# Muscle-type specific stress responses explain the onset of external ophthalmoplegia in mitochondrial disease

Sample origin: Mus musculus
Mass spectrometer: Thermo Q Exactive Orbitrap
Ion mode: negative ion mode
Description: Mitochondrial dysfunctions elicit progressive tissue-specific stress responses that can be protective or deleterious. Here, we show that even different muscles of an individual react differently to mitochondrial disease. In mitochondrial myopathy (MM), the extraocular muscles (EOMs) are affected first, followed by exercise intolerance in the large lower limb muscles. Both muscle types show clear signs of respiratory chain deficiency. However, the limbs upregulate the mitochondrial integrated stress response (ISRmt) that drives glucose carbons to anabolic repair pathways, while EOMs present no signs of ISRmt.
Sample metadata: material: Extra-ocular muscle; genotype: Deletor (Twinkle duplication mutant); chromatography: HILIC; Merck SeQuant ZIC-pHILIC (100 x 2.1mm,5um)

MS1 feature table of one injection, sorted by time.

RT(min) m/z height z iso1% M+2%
4.18 159.103 1.9e6 - - -
4.18 77.040 1.7e6 - - -
4.18 151.040 1.7e6 - - -
4.18 257.176 1.6e6 - - -
4.18 174.023 1.5e6 - - -
4.18 233.103 1.3e6 - - -
4.18 127.076 1.3e6 - - -
4.18 87.045 1.2e6 - - -
4.18 142.082 1.2e6 - - -
4.18 185.082 1.2e6 - - -
4.18 201.113 1.1e6 - - -
4.18 82.946 1.1e6 - - -
4.18 208.074 1.1e6 - - -
4.18 287.186 1.1e6 - - -
4.18 199.098 1.1e6 - - -
4.18 190.054 1.1e6 - - -
4.18 159.066 1.0e6 - - -
4.18 187.098 9.9e5 - - -
4.18 273.171 9.0e5 - - -
4.18 99.009 8.5e5 - - -
4.18 203.093 8.4e5 - - -
4.18 124.991 8.3e5 - - -
4.18 60.988 8.3e5 - - -
4.18 188.002 8.0e5 - - -
4.18 93.035 8.0e5 - - -
4.18 173.082 7.8e5 - - -
4.18 201.077 7.7e5 - - -
4.18 215.092 7.7e5 - - -
4.18 134.047 7.3e5 - - -
4.18 231.135 7.2e5 - - -
4.18 285.171 6.5e5 - - -
4.18 145.051 6.5e5 - - -
4.18 183.103 6.3e5 - - -
4.18 133.051 5.9e5 - - -
4.18 271.155 5.9e5 - - -
4.18 263.105 5.7e5 - - -
4.18 227.140 5.4e5 - - -
4.18 147.066 5.2e5 - - -
4.18 333.156 5.0e5 - - -
4.18 131.035 5.0e5 - - -
4.18 313.106 5.0e5 - - -
4.18 301.202 4.8e5 - - -
4.18 201.125 4.7e5 - - -
4.18 172.111 4.5e5 - - -
4.18 245.151 4.4e5 - - -
4.18 169.087 4.4e5 - - -
4.18 143.591 4.2e5 - - -
4.18 126.002 4.1e5 - - -
4.18 227.129 3.9e5 - - -
4.18 189.077 3.8e5 - - -
4.18 188.093 3.8e5 - - -
4.18 213.078 3.7e5 - - -
4.18 217.108 3.4e5 - - -
4.18 141.056 3.1e5 - - -
4.18 445.148 2.9e5 - - -
4.18 363.105 2.8e5 - - -
4.18 113.025 2.8e5 - - -
4.18 120.069 2.7e5 - - -
4.18 167.071 2.7e5 - - -
4.18 125.061 2.6e5 - - -
4.18 71.014 2.6e5 - - -
4.18 165.103 2.5e5 - - -
4.18 203.129 2.3e5 - - -
4.18 317.197 2.0e5 - - -
4.18 91.649 1.1e5 - - -
4.20 157.051 3.4e6 1 7 -
4.20 145.087 2.7e6 - - -
4.20 188.072 1.6e6 - - -
4.20 125.036 1.4e6 - - -
4.20 113.061 1.3e6 - - -
4.20 73.030 1.0e6 - - -
4.20 173.046 8.8e5 - - -
4.20 176.039 8.5e5 - - -
4.20 187.109 8.3e5 - - -
4.20 217.119 6.9e5 - - -
4.20 135.074 6.4e5 - - -
4.20 144.067 5.0e5 - - -
4.20 122.038 4.8e5 - - -
4.20 202.109 4.4e5 - - -
4.20 187.061 4.3e5 - - -
4.20 200.039 3.7e5 - - -
4.20 231.087 3.5e5 - - -
4.20 241.144 3.5e5 - - -
4.20 180.034 3.3e5 - - -
4.20 141.092 2.1e5 - - -
4.20 175.061 1.9e5 - - -
4.22 212.990 8.8e5 - - -
4.22 85.030 7.9e5 - - -
4.22 75.045 4.9e5 - - -
4.22 241.083 2.3e5 - - -
4.22 344.148 2.2e5 - - -
4.22 161.046 1.5e5 - - -
4.22 136.583 1.4e5 - - -
4.24 114.069 2.5e6 - - -
4.24 86.025 1.9e5 - - -
4.26 229.144 3.5e6 1 13 -
4.26 60.980 2.2e6 - - -
4.26 175.072 2.1e6 - - -
4.26 137.036 1.1e6 - - -
4.26 133.992 5.5e5 - - -
4.26 136.082 5.5e5 - - -
4.26 207.087 4.6e5 - - -
4.26 114.570 4.4e5 - - -
4.26 258.146 3.0e5 - - -
4.28 61.006 4.5e6 - - -
4.28 192.034 7.9e5 - - -
4.28 60.988 6.8e5 - - -
4.28 58.030 3.2e5 - - -
4.30 259.155 3.7e5 - - -
4.30 169.098 2.1e5 - - -
4.32 151.051 5.0e5 - - -
4.34 67.030 3.6e6 - - -
4.34 153.032 3.7e5 - - -
4.34 162.023 3.3e5 - - -
4.34 275.088 3.3e5 - - -
4.34 117.020 2.4e5 - - -
4.36 115.040 4.0e6 1 7 -
4.36 113.036 2.4e5 - - -
4.38 197.058 3.3e6 1 7 -
4.42 103.040 1.8e6 - - -
4.42 172.098 5.6e5 - - -
4.42 159.030 3.4e5 - - -
4.43 145.051 7.6e5 - - -
4.43 249.090 3.1e5 - - -
4.43 187.098 1.4e5 - - -
4.43 91.649 1.2e5 - - -
4.45 60.021 2.7e5 - - -
4.45 285.271 2.4e5 - - -
4.47 60.981 4.2e6 - - -
4.47 353.146 8.1e5 - - -
4.47 416.169 2.0e5 - - -
4.47 72.009 1.8e5 - - -
4.49 61.006 4.9e6 - - -
4.49 204.067 6.7e5 - - -
4.49 113.061 2.1e5 - - -
4.51 119.071 4.5e6 1 6 -
4.53 212.002 3.0e6 - - -
4.55 257.139 2.5e5 - - -
4.55 203.129 2.2e5 - - -
4.55 129.092 2.0e5 - - -
4.57 87.009 3.3e6 - - -
4.57 227.129 3.1e5 - - -
4.57 213.998 1.6e5 - - -
4.59 213.006 2.5e5 - - -
4.59 325.108 2.0e5 - - -
4.59 273.171 1.6e5 - - -
4.61 89.025 3.4e6 - - -
4.61 143.035 4.7e5 - - -
4.61 241.217 2.2e5 - - -
4.63 99.046 1.3e6 - - -
4.63 114.056 1.6e5 - - -
4.65 133.051 2.3e5 - - -
4.65 72.009 1.6e5 - - -
4.67 61.006 3.9e6 - - -
4.67 187.098 1.8e5 - - -
4.69 60.981 4.8e6 - - -
4.69 60.988 1.2e6 - - -
4.69 57.975 8.7e5 - - -
4.69 111.009 2.2e5 - - -
4.71 61.006 5.3e6 - - -
4.71 159.066 1.9e5 - - -
4.71 171.103 1.8e5 - - -
4.73 309.113 4.8e5 - - -
4.73 143.902 1.6e5 - - -
4.75 437.215 9.9e5 1 25 -
4.75 61.998 5.7e5 - - -
4.75 60.021 2.3e5 - - -
4.75 91.649 1.3e5 - - -
4.77 61.044 4.9e5 - - -
4.79 131.071 6.3e5 - - -
4.79 281.099 4.2e5 - - -
4.79 132.013 2.4e5 - - -
4.79 311.296 2.0e5 - - -
4.81 92.975 1.6e5 - - -
4.82 145.051 1.1e6 - - -
4.82 180.034 2.8e5 - - -
4.82 71.014 2.7e5 - - -
4.82 169.098 1.8e5 - - -
4.84 190.018 1.7e5 - - -
4.88 61.006 5.0e6 - - -
4.88 110.976 1.9e6 - - -
4.90 330.087 7.0e5 - - -
4.90 173.046 1.7e5 - - -
4.90 171.139 1.5e5 - - -
4.92 129.019 1.3e6 - - -
4.94 89.025 3.9e6 - - -
4.96 80.965 4.3e5 - - -
4.96 153.019 2.0e5 - - -
4.96 427.290 2.0e5 - - -
4.98 96.970 2.6e5 - - -
4.98 241.217 2.0e5 - - -
4.98 404.189 1.4e5 - - -
4.98 93.035 1.2e5 - - -
5.00 60.991 5.3e6 - - -
5.00 111.020 4.5e6 - - -
5.00 61.006 4.4e6 - - -
5.00 154.087 2.4e5 - - -
5.00 171.103 1.5e5 - - -
5.02 426.287 7.9e5 - - -
5.02 129.074 2.4e5 - - -
5.04 215.129 9.1e5 - - -
5.04 130.051 4.4e5 - - -
5.04 117.020 3.5e5 - - -
5.06 111.020 5.1e6 1 4 -
5.06 122.033 1.6e5 - - -
5.08 223.119 4.7e5 - - -
5.08 116.072 2.3e5 - - -
5.10 189.004 3.0e5 - - -
5.10 86.025 2.0e5 - - -
5.12 259.155 1.5e5 - - -
5.14 203.104 2.8e5 - - -
5.14 159.066 2.5e5 - - -
5.14 111.009 1.2e5 - - -
5.16 263.113 3.1e5 - - -
5.18 87.045 2.7e5 - - -
5.18 311.296 2.1e5 - - -
5.19 107.061 5.6e5 - - -
5.21 59.997 1.7e5 - - -
5.23 216.132 2.1e5 - - -
5.27 60.980 2.9e6 - - -
5.27 166.018 2.3e6 - - -
5.29 163.061 3.4e5 - - -
5.29 301.093 3.1e5 - - -
5.29 297.244 1.6e5 - - -
5.29 91.649 1.3e5 - - -
5.31 199.170 1.9e5 - - -
5.33 267.093 4.9e5 - - -
5.33 134.089 2.0e5 - - -
5.33 158.082 1.5e5 - - -
5.35 533.186 9.4e5 1 28 -
5.37 329.085 1.4e5 - - -
5.39 266.089 4.3e6 - - -
5.39 60.981 4.2e6 - - -
5.39 61.006 3.7e6 - - -
5.39 60.989 9.1e5 - - -
5.39 417.117 5.0e5 - - -
5.39 117.056 2.3e5 - - -
5.41 103.040 1.7e6 - - -
5.41 135.044 6.2e5 - - -
5.43 94.991 5.1e5 - - -
5.45 91.040 2.5e5 - - -
5.47 90.028 4.6e6 - - -
5.47 196.029 7.8e5 - - -
5.47 142.051 3.0e5 - - -
5.47 167.035 2.6e5 - - -
5.49 129.092 2.5e5 - - -
5.49 143.071 1.8e5 - - -
5.51 239.044 7.5e5 - - -
5.51 315.085 5.2e5 - - -
5.52 111.009 1.5e5 - - -
5.52 171.139 1.3e5 - - -
5.54 62.997 5.1e6 - - -
5.54 181.051 1.8e6 1 14 -
5.54 160.062 4.0e5 - - -
5.60 102.056 1.9e5 - - -
5.62 61.031 1.9e5 - - -
5.64 89.047 1.8e6 - - -
5.72 60.988 1.0e6 - - -
5.72 251.104 2.4e5 - - -
5.76 89.047 3.2e6 - - -
5.76 178.018 9.4e5 - - -
5.76 89.016 8.3e5 - - -
5.76 269.248 2.9e5 - - -
5.78 60.021 1.6e5 - - -
5.86 89.002 4.2e6 - - -
5.88 60.998 5.5e5 - - -
5.89 60.980 1.2e6 - - -
5.91 62.997 4.3e6 - - -
5.91 61.005 4.0e6 - - -
5.95 89.048 4.5e6 - - -
5.95 112.052 1.9e6 - - -
5.95 89.001 1.1e6 - - -
5.95 188.045 8.6e5 - - -
5.97 87.009 1.5e6 - - -
5.97 89.017 8.6e5 - - -
6.01 89.047 5.3e6 - - -
6.01 253.129 4.0e5 - - -
6.01 73.029 2.9e5 - - -
6.05 179.056 1.1e6 - - -
6.05 199.038 5.9e5 - - -
6.07 186.046 3.4e6 - - -
6.07 60.990 1.2e6 - - -
6.07 101.025 6.1e5 - - -
6.07 143.071 1.8e5 - - -
6.09 62.997 4.1e6 - - -
6.09 60.980 3.3e6 - - -
6.09 61.005 3.0e6 - - -
6.09 59.985 2.8e5 - - -
6.11 60.988 1.1e6 - - -
6.11 221.012 5.0e5 - - -
6.11 289.140 4.6e5 - - -
6.13 89.036 4.0e5 - - -
6.13 235.074 4.0e5 - - -
6.15 129.019 2.4e6 - - -
6.15 103.040 1.3e6 - - -
6.15 243.124 4.3e5 - - -
6.15 233.084 3.7e5 - - -
6.15 86.025 2.1e5 - - -
6.19 213.078 2.3e5 - - -
6.21 59.014 2.1e6 - - -
6.23 145.051 3.1e5 - - -
6.23 147.045 2.6e5 - - -
6.23 162.023 2.4e5 - - -
6.23 75.009 1.9e5 - - -
6.24 61.006 4.3e6 - - -
6.24 156.013 2.0e5 - - -
6.26 60.981 3.6e6 - - -
6.26 307.061 5.7e5 - - -
6.26 60.022 1.5e5 - - -
6.28 94.981 1.4e6 - - -
6.28 339.051 1.2e6 - - -
6.28 269.248 3.0e5 - - -
6.28 102.056 1.8e5 - - -
6.30 435.089 9.3e5 - - -
6.30 328.045 7.1e5 - - -
6.30 225.098 6.0e5 - - -
6.30 101.061 4.3e5 - - -
6.30 143.071 1.9e5 - - -
6.30 157.087 1.4e5 - - -
6.32 306.058 4.6e6 - - -
6.32 129.019 2.8e6 - - -
6.32 135.060 4.4e5 - - -
6.32 69.035 3.0e5 - - -
6.32 342.122 2.3e5 - - -
6.34 92.044 4.3e5 - - -
6.34 165.077 1.9e5 - - -
6.36 243.062 4.1e6 1 11 -
6.36 198.062 6.6e5 - - -
6.38 169.018 2.6e6 - - -
6.38 179.056 9.8e5 - - -
6.38 119.035 8.8e5 - - -
6.38 236.005 4.4e5 - - -
6.40 136.070 4.8e6 1 15 -
6.40 71.014 1.3e6 - - -
6.40 487.131 5.8e5 - - -
6.40 271.140 4.9e5 - - -
6.42 87.045 4.0e6 1 7 -
6.42 135.072 6.5e5 - - -
6.42 135.062 6.3e5 - - -
6.42 396.072 3.6e5 - - -
6.42 413.087 3.4e5 - - -
6.44 196.083 1.2e6 - - -
6.44 135.061 7.3e5 - - -
6.44 135.108 5.0e5 - - -
6.44 279.039 2.7e5 - - -
6.44 279.125 2.4e5 - - -
6.44 60.021 2.2e5 - - -
6.46 129.019 4.5e6 - - -
6.46 152.002 3.0e6 - - -
6.46 85.030 1.3e6 - - -
6.46 195.087 4.4e5 - - -
6.46 112.024 3.3e5 - - -
6.46 171.043 2.6e5 - - -
6.46 117.056 1.4e5 - - -
6.48 72.993 5.0e5 - - -
6.48 58.006 4.3e5 - - -
6.48 61.012 4.2e5 - - -
6.48 135.025 4.0e5 - - -
6.48 135.073 3.3e5 - - -
6.48 264.109 2.9e5 - - -
6.48 117.020 1.6e5 - - -
6.50 126.905 2.3e6 - - -
6.50 135.071 5.2e5 - - -
6.52 129.019 4.6e6 - - -
6.52 59.014 4.2e6 - - -
6.52 147.066 2.9e5 - - -
6.54 60.980 4.8e6 - - -
6.54 59.997 2.1e5 - - -
6.54 99.009 1.9e5 - - -
6.56 193.024 2.1e5 - - -
6.56 199.170 1.5e5 - - -
6.58 372.105 7.8e5 - - -
6.63 379.101 3.0e5 - - -
6.69 60.981 4.0e6 - - -
6.71 61.005 4.3e6 - - -
6.71 136.035 1.4e6 - - -
6.71 335.079 2.6e5 - - -
6.71 75.009 1.8e5 - - -
6.71 91.649 1.0e5 - - -
6.73 89.003 1.8e5 - - -
6.73 241.217 1.7e5 - - -
6.73 134.990 1.4e5 - - -
6.75 61.006 1.1e6 - - -
6.75 60.968 1.6e5 - - -
6.75 73.029 1.5e5 - - -
6.77 264.074 4.9e5 - - -
6.77 136.028 4.5e5 - - -
6.81 171.139 1.6e5 - - -
6.81 86.025 1.2e5 - - -
6.83 193.024 1.7e5 - - -
6.85 116.072 1.5e5 - - -
6.87 127.997 2.0e5 - - -
6.87 102.056 1.8e5 - - -
6.89 128.073 2.0e5 - - -
6.89 129.032 1.6e5 - - -
6.91 117.020 1.5e5 - - -
6.91 379.057 1.3e5 - - -
6.95 193.072 1.1e6 - - -
6.95 358.093 1.7e5 - - -
6.95 289.141 1.2e5 - - -
